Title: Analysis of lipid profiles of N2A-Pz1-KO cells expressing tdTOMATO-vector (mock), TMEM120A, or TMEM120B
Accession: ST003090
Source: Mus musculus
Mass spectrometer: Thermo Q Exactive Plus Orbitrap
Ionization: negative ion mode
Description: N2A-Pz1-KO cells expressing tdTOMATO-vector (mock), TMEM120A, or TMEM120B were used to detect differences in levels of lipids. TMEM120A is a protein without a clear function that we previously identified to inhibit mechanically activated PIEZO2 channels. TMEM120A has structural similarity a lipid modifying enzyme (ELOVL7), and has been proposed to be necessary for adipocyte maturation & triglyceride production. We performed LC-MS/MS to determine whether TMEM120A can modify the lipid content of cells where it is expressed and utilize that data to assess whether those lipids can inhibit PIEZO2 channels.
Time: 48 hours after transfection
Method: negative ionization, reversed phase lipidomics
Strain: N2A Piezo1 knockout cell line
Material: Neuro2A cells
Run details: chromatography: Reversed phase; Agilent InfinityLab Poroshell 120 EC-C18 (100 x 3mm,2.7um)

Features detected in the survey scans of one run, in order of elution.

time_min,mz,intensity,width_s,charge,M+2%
14.16,1644.2547,1.2e5,11,-,-
14.16,1507.1496,1.2e5,7,-,-
14.16,866.6752,1.0e5,5,-,-
14.18,627.5318,5.2e5,12,-,-
14.18,716.5607,5.0e5,12,-,-
14.18,1397.8859,2.8e5,12,-,-
14.18,1081.3190,1.9e5,12,-,-
14.18,1663.2611,1.3e5,7,-,-
14.18,1566.1904,1.2e5,10,-,-
14.18,932.6982,1.1e5,13,-,-
14.18,1687.2671,1.1e5,8,-,-
14.18,798.6016,1.1e5,4,-,-
14.18,564.5362,1.0e5,11,-,-
14.18,1011.6355,9.6e4,7,-,-
14.18,599.5008,7.9e4,7,-,-
14.18,879.6340,7.4e4,4,-,-
14.19,934.6563,3.0e5,14,1,-
14.19,848.5984,2.3e5,15,-,-
14.19,626.5285,2.0e5,8,-,-
14.19,744.5206,1.8e5,11,1,-
14.19,786.5313,1.3e5,23,-,-
14.19,872.5973,1.1e5,9,-,-
14.19,824.2937,9.8e4,7,-,-
14.19,298.1563,7.9e4,13,-,-
14.19,990.6452,7.1e4,5,-,-
14.21,685.5641,2.5e5,13,-,-
14.21,649.5047,1.5e5,14,-,-
14.21,1490.1156,1.3e5,8,-,-
14.21,432.8679,1.2e5,294,-,-
14.21,738.5090,1.1e5,9,-,-
14.21,931.6374,1.0e5,8,-,-
14.22,859.6470,3.9e5,12,-,-
14.22,782.5713,3.5e5,13,1,-
14.22,717.5642,2.0e5,13,-,-
14.22,1398.8895,2.0e5,13,1,-
14.22,834.6236,1.8e5,12,-,-
14.22,1030.7440,8.1e4,9,-,-
14.23,705.6780,3.6e5,11,1,-
14.23,699.5429,3.6e5,15,-,-
14.23,1080.3154,3.6e5,14,-,-
